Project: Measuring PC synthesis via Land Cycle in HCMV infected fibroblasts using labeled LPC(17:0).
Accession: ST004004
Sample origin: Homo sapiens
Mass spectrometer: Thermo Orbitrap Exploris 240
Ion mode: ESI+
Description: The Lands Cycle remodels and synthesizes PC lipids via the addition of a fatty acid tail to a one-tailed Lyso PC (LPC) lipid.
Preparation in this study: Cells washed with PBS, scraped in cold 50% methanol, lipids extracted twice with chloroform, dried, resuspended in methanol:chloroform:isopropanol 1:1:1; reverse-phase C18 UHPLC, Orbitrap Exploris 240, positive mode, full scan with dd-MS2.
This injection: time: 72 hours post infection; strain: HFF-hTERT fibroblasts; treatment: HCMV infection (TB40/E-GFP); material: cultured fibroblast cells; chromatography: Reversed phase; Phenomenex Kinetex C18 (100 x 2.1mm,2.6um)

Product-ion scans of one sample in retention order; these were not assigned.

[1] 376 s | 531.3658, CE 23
#mass	Abundance
57.068	0.02
85.024	0.02
98.051	0.02
103.004	0.03
144.145	0.02
178.106	0.02
198.898	0.02
202.078	0.10
243.880	0.02
349.774	0.02
369.145	0.02
474.987	0.02
531.365	1.00

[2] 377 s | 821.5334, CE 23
#mass	Abundance
102.945	0.07
133.011	0.08
165.156	0.08
168.865	0.07
171.031	0.09
184.073	0.61
185.077	0.08
202.078	0.45
257.241	0.08
259.771	0.08
339.289	1.00
385.274	0.31
459.249	0.38
483.250	0.46
585.243	0.08
763.494	0.08
821.523	0.31

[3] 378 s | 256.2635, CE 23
#mass	Abundance
256.263	1.00

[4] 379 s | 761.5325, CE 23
#mass	Abundance
121.876	0.05
174.929	0.04
184.073	1.00
185.077	0.14
202.078	0.23
239.094	0.05
272.756	0.04
282.053	0.05
291.214	0.04
293.960	0.04
299.062	0.12
300.063	0.14
301.060	0.14
325.275	0.13
339.290	0.15
357.067	0.05
360.030	0.06
418.035	0.05
431.088	0.05
433.087	0.05
498.380	0.06
505.106	0.08
506.108	0.11
620.527	0.05
722.569	0.05

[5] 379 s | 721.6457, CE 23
#mass	Abundance
184.073	0.17
202.078	0.02
220.106	0.01
225.253	0.01
380.316	0.02
429.354	0.01
467.360	0.01
703.578	0.01
721.645	1.00

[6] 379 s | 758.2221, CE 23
#mass	Abundance
103.006	0.04
149.045	0.09
157.008	0.04
167.056	0.07
184.073	0.58
202.078	0.16
203.084	0.04
221.084	0.18
225.043	0.10
239.094	0.20
280.697	0.04
281.051	0.43
295.104	0.12
299.062	1.00
341.019	0.13
355.070	0.44
359.028	0.36
407.716	0.04
415.037	0.43
429.089	0.56
431.217	0.16
433.233	0.22
434.237	0.06
445.233	0.23
446.237	0.06
447.247	0.18
448.253	0.05
489.052	0.04
503.107	0.52
580.859	0.04
608.200	0.04
617.515	0.17
699.457	0.07
719.317	0.05

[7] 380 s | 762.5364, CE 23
#mass	Abundance
184.073	1.00
202.078	0.13
482.383	0.10
498.378	0.58
500.396	0.20

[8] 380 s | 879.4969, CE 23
#mass	Abundance
118.913	0.01
147.849	0.01
184.074	0.01
202.078	0.02
211.939	0.01
268.980	0.01
286.990	0.17
287.010	0.01
305.001	0.01
315.361	0.01
317.697	0.01
525.189	0.01
575.505	0.01
811.536	0.01
879.497	1.00

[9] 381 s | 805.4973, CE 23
#mass	Abundance
184.073	0.14
185.077	0.01
202.078	0.02
339.290	0.01
787.603	0.01
805.496	1.00

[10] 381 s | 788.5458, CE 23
#mass	Abundance
114.083	0.02
120.966	0.03
184.073	1.00
185.077	0.02
188.785	0.02
202.078	0.07
252.157	0.02
445.232	0.12
450.265	0.15
459.248	0.16
464.280	0.13
603.533	0.02
770.581	0.03

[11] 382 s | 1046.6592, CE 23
#mass	Abundance
884.603	0.01
1046.659	1.00

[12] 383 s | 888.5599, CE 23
#mass	Abundance
143.129	0.31
184.074	0.85
202.078	1.00
208.219	0.30
342.715	0.33
367.148	0.31
565.993	0.35
697.665	0.33
814.724	0.34

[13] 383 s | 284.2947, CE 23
#mass	Abundance
202.078	0.01
284.295	1.00

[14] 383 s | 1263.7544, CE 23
#mass	Abundance
202.078	0.01
1263.755	1.00

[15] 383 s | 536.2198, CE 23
#mass	Abundance
66.982	0.26
101.086	0.24
104.107	0.31
166.196	0.27
202.078	1.00
213.002	0.31
263.237	0.79
280.264	0.58
297.308	0.28
299.062	0.89
299.188	0.23
346.196	0.28
415.036	0.53
503.105	0.63

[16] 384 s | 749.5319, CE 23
#mass	Abundance
101.946	0.04
184.073	1.00
185.077	0.12
196.030	0.04
202.078	0.22
268.705	0.04
387.392	0.06
515.401	0.05
645.767	0.04

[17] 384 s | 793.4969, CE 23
#mass	Abundance
184.073	0.24
202.078	0.03
218.239	0.01
302.281	0.01
424.993	0.01
458.936	0.01
793.496	1.00

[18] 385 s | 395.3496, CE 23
#mass	Abundance
186.192	0.02
202.078	0.08
268.875	0.02
293.056	0.02
331.278	0.02
331.905	0.02
395.350	1.00

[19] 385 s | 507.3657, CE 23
#mass	Abundance
77.920	0.02
151.136	0.02
165.058	0.02
202.077	0.07
203.083	0.02
204.820	0.02
507.365	1.00

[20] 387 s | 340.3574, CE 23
#mass	Abundance
340.294	0.02
340.357	1.00

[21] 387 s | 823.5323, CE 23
#mass	Abundance
99.922	0.14
143.042	0.15
184.073	0.89
202.078	0.45
339.290	0.45
379.142	0.19
386.395	0.15
387.287	0.18
483.247	0.19
484.251	0.25
485.246	0.83
492.096	0.19
563.502	1.00
775.206	0.18
795.872	0.17
823.537	0.63

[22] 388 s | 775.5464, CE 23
#mass	Abundance
148.047	0.03
177.947	0.03
184.073	1.00
185.077	0.07
202.078	0.09
220.094	0.03
339.289	0.32
544.644	0.03
649.459	0.03

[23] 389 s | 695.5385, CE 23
#mass	Abundance
182.060	0.01
184.073	1.00
185.078	0.01
202.077	0.05
419.917	0.01
519.921	0.01
695.538	0.24

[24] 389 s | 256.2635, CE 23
#mass	Abundance
202.078	0.01
256.263	1.00

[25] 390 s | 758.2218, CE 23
#mass	Abundance
97.030	0.03
149.045	0.12
167.056	0.09
170.110	0.04
184.073	0.63
185.077	0.06
192.784	0.04
195.003	0.08
202.078	0.16
207.998	0.10
221.085	0.17
225.044	0.11
239.095	0.17
281.051	0.41
295.103	0.10
299.062	1.00
333.156	0.04
339.291	0.09
341.019	0.12
355.070	0.54
359.029	0.35
369.122	0.04
415.037	0.46
429.089	0.65
478.268	0.04
481.670	0.04
503.108	0.52
550.494	0.05
758.225	0.07

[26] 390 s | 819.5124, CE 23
#mass	Abundance
184.073	0.07
202.077	0.02
463.218	0.01
481.230	0.01
819.512	1.00

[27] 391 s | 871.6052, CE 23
#mass	Abundance
202.078	0.01
283.019	1.00
284.022	0.01
589.275	0.01
589.519	0.21
590.523	0.02
611.501	0.11
612.500	0.01
629.510	0.01

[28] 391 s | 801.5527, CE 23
#mass	Abundance
108.979	0.01
184.073	0.26
185.077	0.02
202.078	0.03
219.174	1.00
616.532	0.01

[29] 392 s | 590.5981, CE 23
#mass	Abundance
67.054	0.01
69.070	0.01
81.070	0.02
83.086	0.02
95.086	0.02
97.101	0.01
109.101	0.02
111.117	0.01
121.101	0.01
123.117	0.01
135.116	0.01
137.133	0.01
149.132	0.01
151.148	0.01
202.078	0.01
233.227	0.01
247.241	0.01
251.237	0.02
252.241	0.01
265.253	0.02
266.256	0.01
281.296	0.01
309.327	0.01
590.598	1.00

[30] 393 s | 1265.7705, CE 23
#mass	Abundance
202.078	0.32
204.117	0.07
231.759	0.07
271.831	0.07
613.998	0.07
865.076	0.10
1153.959	0.09
1201.953	0.10
1265.769	1.00
